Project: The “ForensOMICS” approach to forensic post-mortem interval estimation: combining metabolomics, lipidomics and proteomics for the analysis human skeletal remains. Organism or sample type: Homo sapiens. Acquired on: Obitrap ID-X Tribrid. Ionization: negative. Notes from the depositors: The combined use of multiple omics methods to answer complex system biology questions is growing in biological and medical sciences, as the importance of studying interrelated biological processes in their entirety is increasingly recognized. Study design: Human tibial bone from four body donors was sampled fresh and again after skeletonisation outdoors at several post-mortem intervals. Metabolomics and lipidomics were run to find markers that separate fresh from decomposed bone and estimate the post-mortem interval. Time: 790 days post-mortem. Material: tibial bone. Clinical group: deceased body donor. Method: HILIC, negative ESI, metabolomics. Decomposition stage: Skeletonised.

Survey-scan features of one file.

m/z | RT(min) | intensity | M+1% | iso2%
662.546 | 8.22 | 2.8e4 | - | -
757.557 | 8.22 | 2.5e4 | - | -
599.317 | 8.23 | 8.4e4 | 40 | 45
452.861 | 8.23 | 3.1e4 | - | -
703.534 | 8.23 | 3.1e4 | - | -
1014.705 | 8.24 | 1.2e5 | 54 | -
609.344 | 8.24 | 1.1e5 | 44 | 20
1082.692 | 8.24 | 2.8e4 | - | -
859.736 | 8.25 | 6.1e4 | 50 | -
622.539 | 8.25 | 5.9e4 | 45 | -
737.592 | 8.25 | 4.0e4 | - | -
930.613 | 8.25 | 2.5e4 | - | -
704.809 | 8.25 | 2.4e4 | - | -
612.511 | 8.26 | 3.1e4 | - | -
510.349 | 8.26 | 2.9e4 | - | -
377.294 | 8.26 | 2.8e4 | - | -
866.590 | 8.26 | 2.8e4 | - | -
819.612 | 8.27 | 2.6e4 | - | -
610.539 | 8.28 | 9.0e4 | - | -
656.820 | 8.28 | 2.4e4 | - | -
988.690 | 8.29 | 7.4e4 | 59 | -
748.429 | 8.29 | 3.7e4 | 51 | -
832.605 | 8.29 | 2.8e4 | - | -
445.220 | 8.29 | 2.6e4 | - | -
1007.588 | 8.30 | 6.3e4 | 53 | -
861.583 | 8.30 | 3.7e4 | 43 | 43
763.607 | 8.30 | 3.0e4 | - | -
825.584 | 8.30 | 2.4e4 | - | -
661.399 | 8.30 | 2.3e4 | - | -
939.600 | 8.31 | 1.0e5 | 50 | -
933.582 | 8.31 | 5.1e4 | 55 | -
1075.574 | 8.31 | 3.4e4 | - | -
743.602 | 8.31 | 2.7e4 | - | -
929.570 | 8.31 | 2.5e4 | - | -
1069.557 | 8.31 | 2.5e4 | - | -
793.597 | 8.32 | 6.4e4 | 46 | -
535.384 | 8.32 | 4.2e4 | - | -
377.300 | 8.32 | 3.8e4 | - | -
488.322 | 8.32 | 3.7e4 | - | -
733.582 | 8.32 | 3.7e4 | - | -
1001.569 | 8.32 | 3.4e4 | 59 | -
708.524 | 8.32 | 2.9e4 | - | -
687.430 | 8.32 | 2.9e4 | - | -
589.445 | 8.32 | 2.5e4 | - | -
577.518 | 8.33 | 7.9e4 | 44 | -
845.629 | 8.33 | 7.5e4 | - | -
1059.618 | 8.33 | 6.5e4 | 59 | -
690.390 | 8.33 | 2.7e4 | - | -
725.606 | 8.34 | 6.0e4 | 54 | -
985.614 | 8.34 | 5.8e4 | 58 | -
1121.587 | 8.34 | 3.2e4 | 57 | -
740.602 | 8.35 | 4.1e4 | 66 | -
1127.605 | 8.35 | 3.3e4 | 49 | -
730.574 | 8.35 | 3.1e4 | - | -
795.633 | 8.35 | 3.0e4 | 75 | -
844.632 | 8.35 | 2.7e4 | - | -
812.659 | 8.35 | 2.5e4 | - | -
1053.600 | 8.36 | 3.7e4 | 77 | -
799.427 | 8.36 | 3.4e4 | - | -
914.612 | 8.36 | 3.3e4 | 55 | -
981.599 | 8.36 | 3.0e4 | - | -
561.345 | 8.36 | 2.8e4 | - | -
835.736 | 8.36 | 2.4e4 | - | -
501.145 | 8.36 | 2.3e4 | - | -
846.631 | 8.37 | 4.5e4 | 56 | -
816.618 | 8.37 | 2.2e4 | - | -
875.634 | 8.38 | 9.7e4 | 59 | -
959.597 | 8.38 | 3.2e4 | - | -
769.615 | 8.38 | 2.9e4 | - | -
1095.572 | 8.38 | 2.3e4 | - | -
965.615 | 8.39 | 8.0e4 | 60 | -
819.612 | 8.39 | 4.5e4 | 60 | 57
1033.602 | 8.39 | 4.5e4 | 48 | -
943.621 | 8.39 | 2.6e4 | - | -
1101.591 | 8.39 | 2.6e4 | - | -
887.599 | 8.40 | 3.3e4 | - | -
1027.585 | 8.40 | 3.2e4 | - | -
858.619 | 8.41 | 6.0e4 | 71 | -
767.607 | 8.41 | 2.4e4 | - | -
769.447 | 8.42 | 2.8e4 | - | -
559.306 | 8.42 | 2.7e4 | - | -
467.303 | 8.42 | 2.2e4 | - | -
743.639 | 8.43 | 9.3e4 | 47 | -
763.606 | 8.43 | 3.6e4 | - | -
873.714 | 8.43 | 3.4e4 | 45 | -
632.347 | 8.43 | 3.0e4 | - | -
588.510 | 8.44 | 1.2e5 | 35 | 35
615.529 | 8.44 | 5.6e4 | 50 | -
783.574 | 8.44 | 4.3e4 | - | -
759.574 | 8.44 | 4.1e4 | - | -
566.901 | 8.44 | 3.6e4 | - | -
841.472 | 8.44 | 3.3e4 | - | -
714.840 | 8.44 | 3.0e4 | - | -
712.516 | 8.44 | 2.7e4 | - | -
438.287 | 8.44 | 2.5e4 | - | -
518.301 | 8.44 | 2.5e4 | - | -
440.284 | 8.45 | 3.3e4 | - | -
401.924 | 8.45 | 2.9e4 | - | -
809.619 | 8.45 | 2.2e4 | - | -
739.622 | 8.46 | 5.9e4 | 59 | -
786.840 | 8.46 | 3.8e4 | - | -
972.659 | 8.46 | 3.3e4 | - | -
723.407 | 8.46 | 3.1e4 | - | -
776.811 | 8.46 | 3.0e4 | - | -
634.345 | 8.47 | 2.4e4 | - | -
495.360 | 8.47 | 2.3e4 | - | -
789.622 | 8.48 | 5.5e4 | 55 | -
700.411 | 8.48 | 3.3e4 | - | -
720.408 | 8.49 | 9.6e4 | 64 | -
698.795 | 8.49 | 2.3e4 | - | -
760.571 | 8.50 | 8.0e4 | 52 | -
643.374 | 8.50 | 5.4e4 | - | -
857.557 | 8.50 | 4.1e4 | - | -
757.557 | 8.50 | 3.6e4 | 60 | -
444.890 | 8.50 | 3.3e4 | - | -
700.444 | 8.50 | 2.3e4 | 58 | -
1034.731 | 8.51 | 9.2e4 | 74 | 24
661.524 | 8.51 | 6.5e4 | 28 | -
746.590 | 8.51 | 4.1e4 | 50 | -
1102.718 | 8.51 | 2.9e4 | - | -
921.597 | 8.51 | 2.4e4 | - | -
741.565 | 8.53 | 7.1e4 | 51 | -
1002.704 | 8.53 | 3.6e4 | 81 | -
784.579 | 8.53 | 2.6e4 | - | -
583.882 | 8.53 | 2.6e4 | - | -
1009.720 | 8.53 | 2.5e4 | - | -
550.859 | 8.53 | 2.4e4 | - | -
887.461 | 8.54 | 3.3e4 | - | -
564.532 | 8.55 | 9.6e4 | 35 | -
732.551 | 8.55 | 5.1e4 | - | -
577.518 | 8.55 | 5.1e4 | 30 | -
776.606 | 8.55 | 4.1e4 | - | -
879.553 | 8.55 | 3.5e4 | - | -
624.864 | 8.55 | 3.2e4 | - | -
655.569 | 8.55 | 3.1e4 | - | -
790.595 | 8.55 | 2.9e4 | - | -
728.524 | 8.55 | 2.6e4 | - | -
834.654 | 8.55 | 2.3e4 | - | -
644.460 | 8.56 | 1.2e5 | 45 | 102
704.545 | 8.56 | 7.2e4 | 47 | -
676.517 | 8.56 | 6.9e4 | 46 | -
722.523 | 8.56 | 4.7e4 | - | -
740.498 | 8.56 | 4.3e4 | - | -
718.563 | 8.56 | 3.7e4 | - | -
462.878 | 8.56 | 2.8e4 | - | -
746.514 | 8.57 | 4.3e4 | - | -
1008.716 | 8.57 | 4.0e4 | - | -
668.498 | 8.57 | 3.6e4 | - | -
463.894 | 8.57 | 2.9e4 | - | -
623.517 | 8.58 | 6.3e4 | 55 | -
852.654 | 8.58 | 6.1e4 | 58 | -
1176.079 | 8.58 | 4.0e4 | 89 | -
662.547 | 8.59 | 8.0e4 | 46 | 50
654.566 | 8.59 | 4.6e4 | - | -
543.440 | 8.59 | 4.6e4 | - | -
926.607 | 8.59 | 4.4e4 | 60 | -
976.690 | 8.59 | 3.1e4 | - | -
520.849 | 8.59 | 2.8e4 | - | -
753.409 | 8.59 | 2.6e4 | - | -
720.568 | 8.59 | 2.3e4 | - | -
740.564 | 8.59 | 2.3e4 | - | -
686.591 | 8.60 | 4.2e4 | - | -
952.682 | 8.60 | 3.4e4 | - | -
689.565 | 8.60 | 2.9e4 | - | -
858.673 | 8.61 | 5.1e4 | - | -
848.810 | 8.61 | 2.5e4 | - | -
811.568 | 8.62 | 1.1e5 | 55 | -
875.682 | 8.62 | 9.5e4 | 51 | -
676.564 | 8.62 | 4.1e4 | - | -
816.610 | 8.62 | 3.7e4 | - | -
849.667 | 8.62 | 3.1e4 | - | -
863.758 | 8.62 | 3.0e4 | - | -
911.644 | 8.63 | 9.1e4 | 69 | -
826.638 | 8.63 | 8.2e4 | 66 | -
878.553 | 8.63 | 4.3e4 | - | -
674.394 | 8.63 | 3.9e4 | - | -
645.617 | 8.64 | 5.3e4 | 59 | -
979.629 | 8.64 | 3.3e4 | 64 | -
853.597 | 8.64 | 2.8e4 | - | -
730.559 | 8.64 | 2.7e4 | - | -
1178.775 | 8.65 | 5.3e4 | 65 | -
770.795 | 8.65 | 2.8e4 | - | -
675.566 | 8.65 | 2.5e4 | - | -
854.598 | 8.65 | 2.5e4 | - | -
776.549 | 8.65 | 2.3e4 | - | -
861.752 | 8.66 | 1.2e5 | 79 | -
750.532 | 8.66 | 1.1e5 | 37 | -
767.579 | 8.66 | 4.3e4 | - | -
560.884 | 8.66 | 3.7e4 | - | -
532.864 | 8.66 | 3.0e4 | - | -
811.494 | 8.66 | 2.4e4 | - | -
356.279 | 8.67 | 1.1e5 | 23 | -
646.854 | 8.67 | 4.9e4 | - | -
506.860 | 8.67 | 4.2e4 | - | -
739.535 | 8.67 | 2.8e4 | - | -
695.482 | 8.67 | 2.6e4 | - | -
827.509 | 8.67 | 2.6e4 | - | -
630.530 | 8.67 | 2.4e4 | - | -
697.408 | 8.67 | 2.4e4 | - | -
834.654 | 8.67 | 2.3e4 | - | -
